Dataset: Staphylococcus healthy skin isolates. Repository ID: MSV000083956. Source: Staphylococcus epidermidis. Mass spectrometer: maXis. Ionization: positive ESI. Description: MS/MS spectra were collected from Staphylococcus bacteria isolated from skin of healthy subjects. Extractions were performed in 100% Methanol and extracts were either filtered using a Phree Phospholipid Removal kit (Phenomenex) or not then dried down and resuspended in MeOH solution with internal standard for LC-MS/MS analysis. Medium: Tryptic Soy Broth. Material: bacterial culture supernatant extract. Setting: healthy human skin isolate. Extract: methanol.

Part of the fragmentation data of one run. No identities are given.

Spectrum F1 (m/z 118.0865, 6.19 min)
m/z 118.0841 999.

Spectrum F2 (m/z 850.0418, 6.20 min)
m/z 154.9955 81, 175.9864 102, 205.0965 102, 232.0341 90, 246.9346 79, 300.9358 77, 307.2230 79, 339.9349 125, 342.9374 81, 451.9862 129, 475.4251 88, 482.7688 104, 517.2339 79, 543.9681 104, 584.0649 152, 675.9650 121, 675.9952 108, 807.9974 999, 808.9488 88, 809.0106 150, 846.5000 108, 850.0498 367.

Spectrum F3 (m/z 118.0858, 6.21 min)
m/z 94.1416 54, 118.0858 999.

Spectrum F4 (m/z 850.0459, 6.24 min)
m/z 198.9708 145, 215.1031 130, 234.9606 145, 247.9398 138, 288.9742 113, 297.9543 162, 299.9288 116, 364.1206 113, 381.2052 133, 429.2421 121, 466.2129 113, 549.2362 111, 635.9839 121, 675.9564 159, 737.3459 121, 787.9673 125, 807.8285 125, 807.9998 999, 808.9965 116, 809.0250 135, 810.0138 212, 850.0573 437.

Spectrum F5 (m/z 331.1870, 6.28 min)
m/z 95.8596 15, 132.0910 39, 157.0799 22, 175.1490 29, 193.1512 27, 206.8960 37, 207.1051 29, 207.1431 11, 226.1096 37, 230.1557 42, 237.8994 49, 271.2314 31, 275.0649 38, 275.1213 125, 289.0725 23, 304.8906 49, 328.7493 11, 329.1223 42, 331.1843 999.

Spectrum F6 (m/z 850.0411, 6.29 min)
m/z 235.1646 131, 246.9193 141, 247.0023 134, 318.9155 96, 320.9280 120, 321.0743 122, 328.8744 120, 396.1843 129, 411.8559 122, 413.9234 96, 473.0087 108, 497.0248 115, 543.9327 141, 543.9794 103, 622.8096 157, 651.0275 98, 654.1161 120, 675.9788 289, 807.9967 999, 808.9858 174, 810.9884 122, 850.0461 302.

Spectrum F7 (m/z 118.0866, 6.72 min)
m/z 115.9609 79, 118.0861 999.

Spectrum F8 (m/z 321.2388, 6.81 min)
m/z 80.9474 63, 103.9039 30, 123.8294 35, 290.7471 87, 303.1371 106, 317.0994 71, 319.2149 66, 321.2372 999.

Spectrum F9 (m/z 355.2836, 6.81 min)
m/z 86.0586 148, 109.0847 199, 129.0684 40, 205.7741 51, 218.1984 151, 267.0835 54, 273.0835 94, 275.2050 111, 308.0968 108, 308.9543 142, 320.2661 168, 331.0791 108, 331.2994 168, 332.3069 185, 333.3042 120, 336.2524 185, 355.2827 999.

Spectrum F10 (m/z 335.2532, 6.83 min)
m/z 151.1201 175, 261.7458 44, 266.2467 121, 273.1204 118, 301.2716 128, 313.0001 125, 319.2907 180, 335.2482 999.

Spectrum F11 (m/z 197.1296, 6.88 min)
m/z 138.0529 65, 197.1293 999.

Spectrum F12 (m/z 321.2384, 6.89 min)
m/z 164.9336 85, 199.0709 128, 271.2841 108, 299.0861 143, 299.7371 46, 305.2479 97, 319.1698 138, 321.2372 999.

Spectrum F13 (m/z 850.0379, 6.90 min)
m/z 245.9340 234, 247.9291 118, 289.9409 93, 299.8824 161, 299.9340 101, 319.9352 179, 413.0567 101, 431.9484 224, 475.3750 138, 480.7690 96, 503.9743 126, 523.9367 106, 545.9503 113, 580.8911 113, 656.9833 113, 676.0037 244, 788.9094 98, 807.9282 91, 808.0076 999, 808.9993 196, 817.5696 88, 847.0958 98.

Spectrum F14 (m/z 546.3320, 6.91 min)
m/z 263.0473 679, 303.0329 94, 304.7944 54, 319.0999 316, 320.0612 85, 375.1715 650, 376.1625 56, 377.1852 87, 431.1868 83, 431.2351 264, 432.1949 90, 432.2292 114, 449.2393 61, 451.3064 60, 487.2261 282, 487.2980 999, 488.2419 69, 488.2871 191, 489.2902 123, 505.2830 78, 509.2859 186.

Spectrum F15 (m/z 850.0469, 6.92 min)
m/z 174.0000 205, 175.9693 194, 175.9964 213, 197.0593 194, 226.9928 241, 278.8990 249, 301.9347 194, 318.1215 276, 323.2123 205, 327.9903 233, 332.2446 190, 381.9021 265, 421.2858 174, 509.2761 197, 531.2590 272, 563.9626 280, 675.9833 205, 676.9921 182, 807.9882 999, 808.1270 174, 808.9869 438, 809.0366 300.

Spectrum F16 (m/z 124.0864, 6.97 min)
m/z 107.1180 66, 124.0843 999.

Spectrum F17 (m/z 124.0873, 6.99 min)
m/z 84.0469 139, 124.0878 999.

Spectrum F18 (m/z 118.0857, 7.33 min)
m/z 117.9551 114, 118.0836 999.

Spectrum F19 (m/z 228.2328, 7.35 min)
m/z 118.9659 523, 125.0944 639, 148.9232 209, 181.1033 999, 211.1062 651, 213.0894 569.

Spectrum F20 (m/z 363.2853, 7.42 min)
m/z 138.9034 136, 187.1092 100, 244.0563 79, 246.0779 95, 306.9728 130, 339.8244 81, 345.0877 136, 363.2834 999.

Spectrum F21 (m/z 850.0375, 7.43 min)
m/z 220.0665 63, 230.9354 185, 286.8390 255, 300.7903 206, 380.1071 119, 422.0710 87, 431.9483 227, 455.3333 178, 500.9725 105, 522.7231 98, 523.9315 91, 551.3705 115, 562.1756 98, 563.9457 154, 567.3866 182, 593.9844 122, 656.7621 73, 675.9802 283, 808.0089 999, 808.9705 230, 809.0123 290, 848.1213 164.

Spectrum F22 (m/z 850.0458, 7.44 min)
m/z 245.9318 216, 288.8712 100, 299.9436 112, 303.8629 95, 347.8748 136, 431.9573 95, 433.9391 98, 543.9567 130, 552.9922 142, 563.9609 148, 563.9932 103, 605.8172 148, 675.9397 210, 675.9850 254, 677.9831 151, 679.3813 142, 781.6202 115, 807.7624 98, 807.8816 121, 807.9937 999, 808.9382 142, 850.0569 455.

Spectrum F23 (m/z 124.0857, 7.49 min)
m/z 98.8637 25, 124.0871 999.

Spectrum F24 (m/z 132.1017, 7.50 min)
m/z 86.0987 773, 121.9699 146, 132.1046 999.

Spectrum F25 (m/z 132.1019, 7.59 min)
m/z 86.0967 384, 132.1025 999.

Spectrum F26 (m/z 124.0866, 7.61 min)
m/z 88.2351 36, 124.0858 999.

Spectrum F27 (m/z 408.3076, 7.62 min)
m/z 166.0862 175, 178.1195 79, 179.1299 79, 188.1142 79, 193.1624 85, 197.0647 142, 206.1570 160, 220.1636 53, 221.1791 101, 222.1478 59, 222.1873 204, 236.0791 72, 236.1432 199, 236.1668 515, 237.1389 88, 237.1668 105, 250.1792 999, 251.1814 158, 266.1743 329, 267.1725 72, 362.2956 136, 362.3241 202.

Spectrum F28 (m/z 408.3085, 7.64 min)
m/z 81.0208 134, 108.0330 252, 136.0664 193, 138.0514 279, 166.0669 236, 178.1236 376, 191.1300 263, 220.1613 355, 221.1301 419, 221.1723 500, 236.1584 999, 237.1572 263, 248.1603 231, 250.1371 269, 250.1772 940, 251.0838 140, 251.1667 440, 266.1719 682, 267.1901 134, 362.2202 247, 368.1616 188, 406.3492 209.

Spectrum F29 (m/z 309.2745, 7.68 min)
m/z 110.8999 48, 167.2123 140, 214.1061 94, 237.1148 97, 267.1071 105, 270.2329 89, 270.2773 999, 273.8650 151, 286.8448 48.

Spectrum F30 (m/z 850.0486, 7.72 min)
m/z 87.0472 122, 184.9807 135, 192.7922 112, 193.9909 116, 198.8622 141, 200.9059 170, 246.9113 315, 299.9207 161, 341.9098 141, 342.9390 180, 429.9408 129, 544.9296 141, 551.9787 112, 592.7596 145, 675.9845 225, 676.9978 241, 791.9774 148, 807.8832 170, 807.9706 999, 808.0090 954, 809.9836 209, 850.0519 385.

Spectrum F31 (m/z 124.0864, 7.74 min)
m/z 123.0868 65, 123.9622 106, 124.0889 999.

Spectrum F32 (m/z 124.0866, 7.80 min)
m/z 115.9652 130, 124.0889 999.

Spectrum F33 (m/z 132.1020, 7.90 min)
m/z 86.0944 617, 121.9601 104, 132.0985 999.

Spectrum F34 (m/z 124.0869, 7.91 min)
m/z 123.0769 141, 123.0889 144, 123.9602 64, 124.0877 999, 124.1183 157.

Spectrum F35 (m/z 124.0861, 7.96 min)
m/z 111.7735 32, 124.0854 999.

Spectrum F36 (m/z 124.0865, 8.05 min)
m/z 105.6228 34, 124.0859 999.

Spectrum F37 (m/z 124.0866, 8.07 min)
m/z 96.3214 21, 124.0867 999.

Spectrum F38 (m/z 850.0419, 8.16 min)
m/z 185.9524 132, 210.0451 198, 233.1125 223, 234.9397 176, 235.9688 135, 319.9300 135, 337.9379 241, 344.2082 157, 371.1200 165, 412.0043 157, 440.9774 128, 468.9366 168, 544.9977 128, 605.9639 143, 615.3669 165, 653.6395 132, 675.9570 150, 677.8749 143, 693.9744 212, 808.0023 999, 808.9813 179, 809.0517 190.

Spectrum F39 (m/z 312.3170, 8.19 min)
m/z 158.0277 283, 202.8458 999, 254.1520 596, 270.2757 820, 295.2275 760, 308.8929 462, 310.3492 268.

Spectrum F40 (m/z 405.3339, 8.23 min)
m/z 244.9176 222, 343.3405 77, 365.0457 266, 403.1623 149, 405.3295 999.

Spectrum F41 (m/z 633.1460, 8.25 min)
m/z 107.9595 186, 115.0755 156, 224.0691 176, 225.0411 202, 244.8205 146, 273.1685 159, 283.0227 153, 286.0280 196, 287.0138 196, 299.0645 279, 300.0396 169, 300.0688 252, 343.0207 222, 358.0507 256, 371.1035 216, 372.8560 183, 373.0948 541, 374.1006 166, 378.2133 173, 544.3508 166, 555.1900 183, 633.1546 999.

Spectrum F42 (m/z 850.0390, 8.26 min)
m/z 229.9235 267, 246.9247 232, 271.9335 223, 389.9573 223, 391.9227 180, 401.1858 237, 436.9534 171, 452.3104 228, 471.9618 250, 484.0223 223, 503.1067 184, 559.1931 254, 593.3991 188, 635.9771 162, 655.9498 166, 667.3682 158, 806.0651 197, 807.8447 390, 807.9286 245, 807.9981 999, 809.0062 579, 850.0435 771.

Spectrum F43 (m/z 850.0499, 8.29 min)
m/z 177.0505 85, 236.9574 111, 278.8244 136, 284.8065 152, 319.9373 141, 337.0882 120, 339.9572 141, 346.9338 138, 387.7195 99, 401.1798 81, 420.6846 122, 421.2241 97, 544.9722 83, 566.9447 83, 574.3246 85, 583.9697 95, 675.9904 235, 808.0104 999, 808.8819 78, 808.9913 429, 810.0032 159, 848.4056 99.

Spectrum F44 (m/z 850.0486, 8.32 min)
m/z 203.1178 125, 232.9420 146, 250.8992 166, 320.9340 265, 342.7733 114, 373.0451 120, 411.2659 107, 420.8825 114, 462.2477 94, 471.9955 122, 472.9540 104, 583.9684 138, 635.9611 114, 649.4224 138, 655.9768 127, 675.5325 143, 769.9203 96, 787.9935 112, 807.7938 109, 808.0061 999, 809.0216 276, 850.0411 338.

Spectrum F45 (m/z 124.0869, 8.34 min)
m/z 115.9609 28, 124.0868 999.

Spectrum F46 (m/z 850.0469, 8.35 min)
m/z 107.9632 141, 175.9815 132, 248.9724 107, 251.0961 147, 266.9906 116, 330.9756 162, 344.7372 156, 350.9245 202, 358.9384 110, 368.9890 172, 408.7536 199, 454.7473 132, 454.9334 147, 503.1126 110, 521.4218 101, 567.6534 101, 655.9948 116, 718.8751 126, 789.3091 104, 808.0057 999, 808.9910 218, 850.0429 405.

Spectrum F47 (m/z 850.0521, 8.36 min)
m/z 190.9065 176, 245.9391 148, 246.9262 141, 247.9305 190, 250.9107 141, 292.9267 127, 299.9371 208, 313.1741 151, 339.9132 169, 358.7357 120, 359.9232 169, 385.1786 137, 431.9460 162, 449.9506 204, 451.9603 137, 476.2288 193, 591.9566 162, 637.8555 176, 683.3783 137, 804.4279 172, 808.0008 999, 809.0272 123.

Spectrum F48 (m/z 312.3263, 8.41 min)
m/z 196.9534 47, 254.8196 111, 258.8884 47, 267.2306 66, 270.2733 266, 310.3015 129, 312.3306 999.

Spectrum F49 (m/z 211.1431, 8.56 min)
m/z 108.3657 48, 211.1425 999.

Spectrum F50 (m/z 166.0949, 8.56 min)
m/z 124.0855 414, 166.0917 999.

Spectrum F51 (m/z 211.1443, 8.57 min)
m/z 153.0546 102, 183.0769 58, 184.1474 23, 211.1475 999.

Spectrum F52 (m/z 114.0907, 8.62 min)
m/z 114.0932 999.

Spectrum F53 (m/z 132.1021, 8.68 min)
m/z 86.0848 154, 86.0987 919, 121.9650 417, 132.1059 999.

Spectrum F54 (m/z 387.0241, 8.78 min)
m/z 190.8836 797, 190.9030 666, 208.9126 464, 219.1122 999, 219.2601 131, 220.1156 619, 268.9915 369, 281.1368 333, 322.3264 464, 339.3582 416, 341.1684 535, 385.2472 464, 385.3123 143.

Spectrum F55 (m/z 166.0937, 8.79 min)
m/z 99.0451 101, 120.0802 112, 124.0923 162, 125.0652 78, 125.0869 98, 148.0447 117, 166.0967 999.

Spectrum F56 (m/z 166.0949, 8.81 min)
m/z 90.6954 64, 121.8194 43, 124.0849 155, 135.6481 45, 166.0966 999.

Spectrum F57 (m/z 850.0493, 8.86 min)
m/z 191.8965 173, 205.0780 136, 233.9825 148, 271.1194 227, 285.8042 188, 303.9927 130, 314.6568 215, 320.9109 160, 351.2215 230, 355.0685 185, 358.8259 136, 386.7658 124, 431.3759 127, 439.9992 191, 445.1229 160, 452.9319 121, 675.4680 164, 675.9178 118, 675.9628 151, 676.7696 145, 807.9942 999, 808.9442 151.

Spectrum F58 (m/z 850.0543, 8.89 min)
m/z 237.0822 147, 244.0131 144, 245.9309 185, 251.0785 167, 251.1658 162, 297.0879 217, 308.8360 133, 349.2519 130, 349.9661 176, 359.9410 237, 368.9517 141, 380.0238 150, 441.9872 147, 511.2649 159, 675.9926 234, 805.5309 159, 807.9058 144, 807.9974 999, 808.0577 208, 808.7836 176, 808.9960 191, 812.5715 153.

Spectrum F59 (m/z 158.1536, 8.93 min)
m/z 103.0826 120, 158.1528 999.

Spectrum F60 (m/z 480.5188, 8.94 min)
m/z 203.1009 68, 208.9203 64, 226.0588 54, 231.1675 65, 249.0653 51, 256.2606 150, 257.2625 33, 265.8073 60, 281.9305 58, 284.8022 86, 285.8115 130, 293.1640 56, 294.1681 70, 297.1854 89, 313.1136 49, 319.0369 61, 339.1176 44, 405.0650 23, 418.9563 33, 435.9599 48, 478.2698 74, 480.5163 999.

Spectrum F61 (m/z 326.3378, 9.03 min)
m/z 116.1025 277, 262.8861 999, 271.0186 399, 289.1035 369.

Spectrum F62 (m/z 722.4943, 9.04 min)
m/z 327.0794 337, 363.1247 105, 383.1460 295, 439.1978 587, 440.2039 122, 495.2599 518, 496.2086 102, 496.2628 261, 551.1796 167, 551.2552 115, 551.3309 461, 552.3171 233, 607.3867 299, 608.3951 451, 663.3380 134, 663.4130 429, 663.4570 999, 663.6539 103, 664.4566 476, 665.4551 293, 685.3914 196, 685.4404 380.

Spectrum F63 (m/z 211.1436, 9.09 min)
m/z 205.7195 45, 211.1472 999.
